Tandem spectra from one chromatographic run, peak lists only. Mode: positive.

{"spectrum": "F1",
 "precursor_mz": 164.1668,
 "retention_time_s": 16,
 "mzs": [144.994, 148.815, 146.015, 147.089, 119.044, 108.000, 144.012, 162.111, 88.977, 118.086, 147.029, 125.984, 102.095, 120.103, 120.003, 131.001, 135.977, 123.045, 135.053],
 "intensities": [100, 60, 59, 55, 53, 51, 51, 49, 48, 48, 46, 45, 44, 44, 43, 31, 30, 25, 14]}

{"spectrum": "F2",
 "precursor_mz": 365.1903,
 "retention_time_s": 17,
 "mzs": [165.993, 224.051, 308.076, 218.172, 245.004, 131.085, 203.051, 218.035, 137.084, 320.072, 249.051, 362.038, 138.865, 160.031, 304.098, 89.884, 182.961, 195.008, 80.935, 187.995, 191.083, 200.000, 303.064, 308.042, 218.058, 305.086, 189.989, 251.932],
 "intensities": [100, 86, 84, 82, 82, 78, 73, 73, 72, 72, 69, 69, 68, 68, 68, 66, 66, 66, 65, 65, 65, 63, 63, 63, 62, 62, 61, 61]}

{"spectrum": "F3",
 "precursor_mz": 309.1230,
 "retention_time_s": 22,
 "mzs": [219.014, 219.056, 307.151, 237.030, 212.070, 145.021, 182.088, 239.039, 264.167, 100.008, 128.990, 135.039, 122.047, 251.005, 258.083, 282.042, 123.041, 182.184, 206.072, 256.042, 291.887, 221.034, 136.921, 205.091, 280.097, 148.043, 185.004, 189.932],
 "intensities": [100, 56, 53, 52, 49, 48, 48, 48, 48, 47, 45, 45, 44, 44, 43, 43, 42, 42, 42, 42, 42, 41, 40, 40, 40, 39, 38, 37]}

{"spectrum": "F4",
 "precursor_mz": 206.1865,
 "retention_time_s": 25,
 "mzs": [188.122, 128.954, 144.064, 171.117, 188.017, 118.941, 146.939, 191.135, 97.024, 166.085, 112.095, 133.007, 158.118, 158.957, 201.849, 168.070, 186.943],
 "intensities": [100, 84, 55, 51, 50, 47, 47, 42, 40, 40, 34, 34, 32, 32, 31, 18, 12]}

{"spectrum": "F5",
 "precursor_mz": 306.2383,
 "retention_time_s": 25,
 "mzs": [175.074, 258.176, 147.081, 259.062, 132.103, 160.953, 147.108, 155.110, 205.116, 288.155, 290.088, 201.123, 245.128, 247.123, 206.766, 232.978, 219.137, 270.144, 186.131, 111.853],
 "intensities": [100, 61, 58, 58, 55, 52, 48, 43, 42, 42, 40, 35, 35, 35, 34, 30, 27, 27, 23, 5]}

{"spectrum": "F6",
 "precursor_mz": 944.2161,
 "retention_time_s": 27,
 "mzs": [571.872, 164.920, 228.120, 706.354, 833.757, 608.852, 328.889, 664.010, 693.688, 761.476, 834.752, 737.417, 719.518, 847.105, 825.853, 334.229, 470.755, 602.540, 763.713, 398.341, 411.775, 632.031, 687.142, 720.533, 482.781, 933.103, 831.306, 710.959],
 "intensities": [100, 94, 94, 92, 92, 88, 86, 84, 78, 78, 78, 76, 71, 71, 67, 65, 65, 61, 61, 59, 59, 53, 51, 47, 35, 35, 29, 10]}

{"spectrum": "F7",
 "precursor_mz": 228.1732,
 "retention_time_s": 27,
 "mzs": [166.087, 120.087, 138.102, 115.036, 140.957, 195.039, 191.028, 128.948, 193.157, 204.971, 182.092, 116.075, 186.955, 141.963, 151.039, 207.222, 150.065, 181.004, 209.091, 98.961, 207.901, 101.036, 163.941, 145.933, 164.844, 207.033],
 "intensities": [100, 58, 58, 56, 56, 55, 52, 51, 51, 51, 50, 49, 49, 48, 43, 43, 42, 39, 38, 37, 36, 32, 31, 30, 18, 18]}

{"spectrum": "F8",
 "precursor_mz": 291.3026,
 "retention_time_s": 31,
 "mzs": [160.132, 273.204, 219.963, 160.058, 113.060, 123.038, 212.955, 144.100, 289.215, 140.110, 163.141, 157.079, 275.121, 162.154, 138.898],
 "intensities": [100, 23, 21, 20, 19, 16, 16, 15, 15, 15, 14, 14, 13, 5, 5]}

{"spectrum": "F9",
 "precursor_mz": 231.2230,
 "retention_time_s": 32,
 "mzs": [118.079, 213.185, 189.961, 167.071, 179.114, 183.974, 185.155, 125.068, 128.950, 227.763, 125.987, 206.029, 229.116, 189.877, 95.047, 229.157, 186.957],
 "intensities": [100, 96, 94, 92, 86, 84, 84, 82, 82, 80, 75, 75, 75, 69, 65, 63, 22]}

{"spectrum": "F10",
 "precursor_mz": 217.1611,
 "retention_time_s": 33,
 "mzs": [199.086, 173.065, 95.063, 194.125, 157.087, 129.024, 151.009, 210.936, 200.957, 158.081, 114.991, 201.149, 128.984, 121.964, 183.160, 208.157],
 "intensities": [100, 94, 89, 89, 83, 81, 72, 68, 66, 62, 60, 55, 53, 47, 21, 13]}

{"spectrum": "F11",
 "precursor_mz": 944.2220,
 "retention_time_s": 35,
 "mzs": [734.298, 939.612, 626.865, 732.800, 897.760, 853.052, 814.906, 470.777, 843.420, 497.853, 768.841, 697.787, 725.798, 702.072, 941.278, 474.554, 848.907, 339.143, 662.698, 329.990, 249.912],
 "intensities": [100, 90, 88, 84, 84, 80, 78, 68, 64, 62, 62, 60, 58, 48, 48, 42, 42, 34, 34, 12, 10]}

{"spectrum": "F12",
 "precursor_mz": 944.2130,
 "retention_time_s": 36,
 "mzs": [698.828, 814.820, 742.500, 811.269, 759.995, 782.796, 789.747, 810.334, 822.426, 891.600, 812.913, 690.902, 125.100, 821.810, 615.281, 271.133, 627.776, 807.442, 628.759, 780.537],
 "intensities": [100, 90, 85, 85, 83, 81, 75, 67, 63, 62, 56, 54, 44, 42, 38, 35, 23, 15, 12, 12]}

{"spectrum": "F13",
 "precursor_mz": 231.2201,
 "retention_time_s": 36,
 "mzs": [229.155, 183.112, 156.992, 229.119, 113.960, 171.039, 107.946, 102.006, 116.067, 192.977, 150.990, 158.968, 202.093, 215.138, 192.010, 164.984, 174.061, 182.963, 173.927, 213.060, 118.084, 173.896, 190.953, 213.158, 199.094],
 "intensities": [100, 61, 49, 43, 40, 40, 39, 38, 38, 36, 35, 35, 34, 34, 33, 33, 31, 30, 28, 28, 27, 21, 17, 17, 15]}

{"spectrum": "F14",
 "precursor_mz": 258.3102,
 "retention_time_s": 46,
 "mzs": [186.001, 100.076, 145.928, 218.967, 226.144, 239.147, 229.152, 243.034, 228.986, 229.927],
 "intensities": [100, 98, 98, 89, 82, 82, 80, 80, 69, 36]}

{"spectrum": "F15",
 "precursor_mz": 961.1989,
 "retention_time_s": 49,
 "mzs": [359.924, 957.979, 637.957, 552.740, 771.789, 805.978, 426.879, 544.496, 923.179, 720.014, 612.840, 577.965, 641.581, 824.076, 865.866, 514.794, 779.458, 595.809, 557.020, 734.065, 735.710],
 "intensities": [100, 80, 74, 70, 67, 67, 56, 54, 52, 51, 49, 48, 48, 48, 48, 43, 38, 34, 23, 8, 8]}

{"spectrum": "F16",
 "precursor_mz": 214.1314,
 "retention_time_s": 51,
 "mzs": [149.057, 138.059, 126.000, 189.986, 195.124],
 "intensities": [100, 95, 93, 90, 90]}

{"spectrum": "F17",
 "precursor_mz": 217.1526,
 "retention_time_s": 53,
 "mzs": [194.944, 178.869, 117.358],
 "intensities": [100, 98, 93]}

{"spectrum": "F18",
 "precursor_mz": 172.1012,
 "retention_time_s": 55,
 "mzs": [155.076, 159.975, 136.951, 110.977, 132.000, 130.016, 154.981, 140.023, 136.019, 129.027],
 "intensities": [100, 84, 78, 73, 71, 64, 53, 49, 35, 20]}

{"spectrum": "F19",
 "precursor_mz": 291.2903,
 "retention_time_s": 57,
 "mzs": [160.134, 129.060, 161.135, 289.123, 91.051, 169.184, 161.056, 235.078, 231.186, 273.219, 98.093, 142.122, 208.978, 289.086, 212.839, 273.056, 239.917, 218.902, 281.034],
 "intensities": [100, 26, 23, 23, 21, 21, 19, 18, 17, 17, 17, 17, 16, 14, 12, 10, 8, 2, 2]}

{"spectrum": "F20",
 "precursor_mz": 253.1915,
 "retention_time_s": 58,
 "mzs": [251.098, 235.203, 171.070, 209.969, 135.113, 212.958, 181.934, 207.027, 216.934, 236.943, 233.166, 239.151, 192.038, 245.300, 146.968],
 "intensities": [100, 63, 51, 49, 46, 44, 42, 42, 39, 35, 34, 31, 29, 16, 11]}

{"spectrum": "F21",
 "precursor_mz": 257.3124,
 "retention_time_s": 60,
 "mzs": [214.039, 247.145, 219.215, 137.130, 185.982, 233.026, 200.117, 145.121, 128.984, 213.926, 176.860, 238.225, 199.170, 255.170, 158.086, 242.020, 255.052, 142.955, 239.148, 135.113, 146.997, 218.972, 236.979, 111.922, 132.966, 200.165, 240.145, 109.988],
 "intensities": [100, 93, 88, 87, 82, 80, 78, 75, 73, 72, 70, 70, 68, 65, 63, 63, 63, 62, 62, 60, 58, 58, 58, 52, 45, 43, 40, 27]}

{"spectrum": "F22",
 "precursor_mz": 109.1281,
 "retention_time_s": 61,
 "mzs": [89.507, 98.514, 100.956, 90.006],
 "intensities": [100, 78, 42, 27]}

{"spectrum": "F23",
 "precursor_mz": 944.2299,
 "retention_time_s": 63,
 "mzs": [839.997, 190.785, 183.098, 741.107, 757.364, 866.645, 834.625, 793.083, 332.739, 789.987, 631.136, 816.843, 893.490],
 "intensities": [100, 95, 93, 81, 81, 74, 67, 65, 60, 58, 47, 44, 28]}

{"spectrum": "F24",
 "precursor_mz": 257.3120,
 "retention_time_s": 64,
 "mzs": [255.265, 187.924, 178.999, 172.863, 76.051, 107.003, 181.052, 197.992, 255.094, 134.049, 239.153, 255.072, 223.049],
 "intensities": [100, 98, 96, 93, 91, 89, 87, 85, 78, 76, 70, 70, 50]}

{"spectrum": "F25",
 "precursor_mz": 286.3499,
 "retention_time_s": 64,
 "mzs": [113.093, 126.967, 284.165, 107.094, 115.078, 267.114, 211.095, 215.200, 209.188, 243.241, 144.100, 267.192, 269.209, 247.026, 184.006],
 "intensities": [100, 96, 75, 74, 74, 72, 65, 65, 60, 58, 56, 53, 49, 46, 42]}

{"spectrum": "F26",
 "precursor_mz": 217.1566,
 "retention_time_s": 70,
 "mzs": [180.145, 130.007, 171.058, 157.082, 174.192, 128.068, 174.989, 156.987, 183.100, 171.993, 192.883, 130.130],
 "intensities": [100, 90, 90, 87, 83, 79, 73, 67, 67, 63, 52, 42]}

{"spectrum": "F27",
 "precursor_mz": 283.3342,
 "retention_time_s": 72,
 "mzs": [95.084, 164.920, 244.992, 165.114, 131.005, 166.906, 267.030, 131.101, 156.106, 170.915, 265.887, 281.107, 264.241],
 "intensities": [100, 89, 89, 81, 79, 79, 77, 68, 64, 60, 55, 51, 34]}

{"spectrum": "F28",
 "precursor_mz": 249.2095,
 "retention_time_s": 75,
 "mzs": [198.959, 204.077, 235.964, 207.130, 225.988, 247.014],
 "intensities": [100, 63, 63, 60, 53, 52]}

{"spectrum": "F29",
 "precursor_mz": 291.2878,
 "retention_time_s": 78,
 "mzs": [160.134, 154.910, 274.222, 161.133, 113.079, 183.173, 158.113, 195.943, 146.072, 172.064, 252.906, 140.108, 184.063, 112.922, 289.161, 134.070, 273.216, 144.095, 159.847, 175.866],
 "intensities": [100, 57, 55, 53, 52, 49, 46, 45, 43, 39, 37, 35, 35, 34, 34, 30, 30, 22, 22, 22]}

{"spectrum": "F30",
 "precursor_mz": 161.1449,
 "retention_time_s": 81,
 "mzs": [97.974, 138.125, 113.964, 148.989, 141.956, 119.977, 99.947, 125.987],
 "intensities": [100, 60, 55, 47, 43, 41, 40, 38]}

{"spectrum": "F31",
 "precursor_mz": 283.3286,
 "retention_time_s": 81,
 "mzs": [249.145, 188.992, 160.991, 266.250, 177.109, 239.147, 265.248, 267.945, 126.963, 123.118, 237.004, 263.007, 262.923, 153.122, 195.072, 179.905],
 "intensities": [100, 93, 88, 86, 81, 76, 66, 60, 53, 47, 47, 47, 38, 36, 29, 19]}

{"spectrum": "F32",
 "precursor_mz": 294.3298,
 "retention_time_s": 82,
 "mzs": [160.133, 235.048, 255.288, 292.095, 200.112, 279.229, 261.905, 274.208, 153.095, 251.061, 236.848, 292.241, 143.966, 143.130, 277.138, 253.871, 234.978, 236.811, 199.884],
 "intensities": [100, 32, 30, 29, 26, 24, 24, 24, 23, 23, 22, 22, 21, 17, 17, 15, 10, 7, 4]}

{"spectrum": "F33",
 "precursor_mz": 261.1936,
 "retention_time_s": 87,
 "mzs": [132.104, 212.056, 216.023, 131.007, 218.143, 243.117, 231.986, 174.991, 192.041, 245.085, 244.223, 192.924, 200.196, 224.147, 229.116, 166.989, 173.046, 222.075, 243.235, 203.038, 188.148, 158.975],
 "intensities": [100, 75, 68, 66, 61, 61, 58, 57, 57, 54, 51, 49, 49, 49, 48, 42, 42, 41, 41, 38, 32, 30]}

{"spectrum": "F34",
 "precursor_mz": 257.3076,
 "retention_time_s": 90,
 "mzs": [184.028, 101.058, 111.124, 182.993, 241.083, 129.898, 191.165, 209.900, 239.153, 217.045, 211.937, 117.089, 132.107, 167.151, 250.053, 215.194, 187.927, 246.945, 106.022, 212.041],
 "intensities": [100, 87, 87, 87, 87, 81, 81, 80, 80, 76, 69, 67, 67, 67, 67, 61, 59, 56, 52, 39]}

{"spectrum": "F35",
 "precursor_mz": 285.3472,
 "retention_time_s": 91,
 "mzs": [267.141, 149.115, 103.076, 283.169, 198.965, 174.954, 121.097, 122.142, 146.063, 283.220, 201.180, 242.993, 211.998],
 "intensities": [100, 62, 60, 60, 50, 48, 44, 41, 39, 39, 34, 16, 15]}

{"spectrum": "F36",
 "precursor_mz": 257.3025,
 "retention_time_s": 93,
 "mzs": [217.040, 187.170, 156.960, 183.915, 196.919, 235.738, 169.114, 212.039, 164.918, 237.219, 241.139, 220.962, 231.959, 239.152, 255.164, 237.026, 223.064, 186.145],
 "intensities": [100, 98, 93, 93, 86, 73, 71, 71, 66, 66, 66, 64, 61, 61, 54, 53, 51, 46]}

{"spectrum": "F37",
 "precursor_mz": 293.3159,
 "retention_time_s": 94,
 "mzs": [160.131, 113.920, 139.035, 126.125, 216.998, 243.887, 160.106, 105.043, 161.059, 207.063, 125.057, 159.151, 230.896, 124.113, 123.041, 291.262, 140.108, 208.082, 274.218, 218.205, 291.086, 86.919],
 "intensities": [100, 39, 39, 37, 37, 35, 35, 33, 33, 33, 32, 30, 28, 26, 25, 24, 23, 19, 18, 9, 9, 6]}

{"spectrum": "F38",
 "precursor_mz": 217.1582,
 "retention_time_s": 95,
 "mzs": [183.108, 193.018, 199.951, 170.093, 174.994, 188.924, 172.999, 210.800],
 "intensities": [100, 90, 82, 71, 71, 69, 41, 10]}

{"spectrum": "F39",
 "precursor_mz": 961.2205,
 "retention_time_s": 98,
 "mzs": [209.088, 452.548, 862.842, 530.918, 801.905, 904.306, 181.076, 806.978, 536.899, 943.977, 687.559, 959.057, 880.406, 958.071, 532.868, 674.991, 523.981, 543.856, 931.055, 844.050, 863.181, 861.171, 263.123, 875.795, 935.779],
 "intensities": [100, 92, 73, 70, 65, 62, 60, 60, 59, 57, 56, 54, 52, 52, 51, 49, 48, 48, 48, 46, 46, 44, 43, 32, 16]}

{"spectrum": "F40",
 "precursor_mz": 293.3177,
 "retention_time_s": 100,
 "mzs": [160.132, 291.087, 245.016, 135.002, 229.016, 161.130, 272.888, 124.049, 231.959, 115.055, 115.837, 200.033, 273.222, 166.057, 139.041, 153.065, 102.088, 171.052, 205.921, 186.090, 111.874, 150.169, 148.046, 207.987, 220.994, 278.076, 276.026, 147.040],
 "intensities": [100, 81, 68, 56, 55, 47, 47, 43, 43, 42, 41, 40, 39, 38, 37, 37, 36, 35, 35, 33, 32, 32, 30, 30, 29, 22, 21, 12]}

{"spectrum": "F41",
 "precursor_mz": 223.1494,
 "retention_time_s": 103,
 "mzs": [97.969, 121.951, 130.998, 221.121, 182.953, 141.958, 182.977, 115.008, 186.919, 160.999, 184.928],
 "intensities": [100, 76, 52, 52, 49, 48, 42, 38, 38, 16, 9]}

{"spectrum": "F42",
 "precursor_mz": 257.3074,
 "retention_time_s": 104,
 "mzs": [239.150, 196.095, 163.037, 191.953, 184.987, 240.147, 229.143, 145.129, 173.154, 236.946, 161.906, 188.987, 162.946, 180.897, 130.882, 237.069, 157.993, 194.001, 166.935, 222.200, 221.142, 241.139, 255.055, 197.072, 159.932],
 "intensities": [100, 74, 67, 67, 64, 59, 58, 56, 54, 54, 53, 53, 51, 51, 49, 49, 48, 48, 44, 44, 40, 37, 32, 19, 7]}

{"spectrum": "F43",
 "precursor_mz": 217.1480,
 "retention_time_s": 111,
 "mzs": [183.101, 127.115, 118.922, 145.082, 184.109, 192.997, 144.081, 176.971, 153.028, 179.929, 174.994, 202.036, 174.965, 145.028, 194.991, 144.190, 81.872],
 "intensities": [100, 59, 56, 54, 54, 52, 49, 45, 43, 43, 42, 37, 33, 32, 23, 10, 6]}

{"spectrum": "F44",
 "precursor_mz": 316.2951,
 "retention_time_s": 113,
 "mzs": [149.948, 255.122, 255.886, 268.078, 144.064, 265.024, 226.003, 96.940, 297.050, 314.126, 221.029, 257.716, 281.101, 248.900, 274.989, 253.105, 226.141],
 "intensities": [100, 93, 91, 87, 81, 81, 80, 74, 74, 72, 70, 70, 69, 63, 63, 50, 11]}

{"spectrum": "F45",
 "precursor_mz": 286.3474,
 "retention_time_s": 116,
 "mzs": [246.964, 140.042, 121.106, 168.923, 246.055, 212.009, 223.209, 247.236, 243.229, 277.088, 132.998, 224.093, 241.003, 209.013, 161.936, 181.154, 194.001, 267.192, 155.076, 175.110, 284.158, 226.949, 253.077],
 "intensities": [100, 92, 80, 69, 69, 67, 66, 63, 59, 59, 56, 56, 56, 55, 52, 52, 50, 50, 48, 48, 45, 36, 14]}

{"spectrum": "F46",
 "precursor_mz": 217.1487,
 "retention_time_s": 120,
 "mzs": [144.082, 98.070, 99.048, 126.029, 156.987, 136.921, 183.103, 194.120, 151.149, 179.111, 197.914, 201.112, 128.077, 75.997, 96.899, 148.024, 175.948, 119.089],
 "intensities": [100, 56, 53, 52, 51, 50, 49, 46, 44, 44, 44, 44, 43, 40, 39, 39, 37, 36]}

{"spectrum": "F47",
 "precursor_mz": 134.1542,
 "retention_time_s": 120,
 "mzs": [113.964, 121.093, 132.066, 112.027, 131.975, 128.059],
 "intensities": [100, 43, 43, 36, 28, 17]}

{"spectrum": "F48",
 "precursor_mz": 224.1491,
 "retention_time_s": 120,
 "mzs": [189.970, 206.080, 125.093, 110.107, 159.947, 188.044, 137.061, 139.071, 161.967, 185.960, 184.960, 183.990, 187.003, 189.055, 182.944, 94.999],
 "intensities": [100, 93, 91, 90, 88, 86, 83, 79, 76, 71, 69, 65, 59, 59, 57, 31]}

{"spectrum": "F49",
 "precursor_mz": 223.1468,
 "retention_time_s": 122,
 "mzs": [205.085, 167.099, 221.074, 182.987, 99.951, 197.022, 182.960, 221.044, 167.117, 133.079, 159.960],
 "intensities": [100, 82, 82, 70, 63, 60, 51, 51, 44, 42, 39]}

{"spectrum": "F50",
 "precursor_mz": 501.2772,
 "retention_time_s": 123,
 "mzs": [383.268, 404.208, 384.965, 310.894, 336.798, 368.895, 398.174, 469.190, 300.120, 429.081, 422.880, 281.277],
 "intensities": [100, 91, 89, 78, 78, 78, 70, 63, 59, 54, 26, 22]}

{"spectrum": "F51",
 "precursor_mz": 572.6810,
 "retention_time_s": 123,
 "mzs": [223.098, 95.862, 510.258, 448.085, 481.531, 318.064, 295.150, 543.503, 285.985, 140.893, 482.943, 414.092, 386.137, 556.109, 373.119, 320.107, 396.984, 253.146, 255.087, 480.131, 456.974, 510.119, 526.490, 515.033, 143.072, 344.374, 511.081, 570.099],
 "intensities": [100, 65, 59, 55, 52, 49, 48, 48, 47, 45, 44, 43, 42, 40, 37, 34, 34, 33, 32, 32, 31, 31, 31, 27, 26, 25, 21, 20]}

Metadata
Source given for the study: Homo sapiens
Acquired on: maXis
Project: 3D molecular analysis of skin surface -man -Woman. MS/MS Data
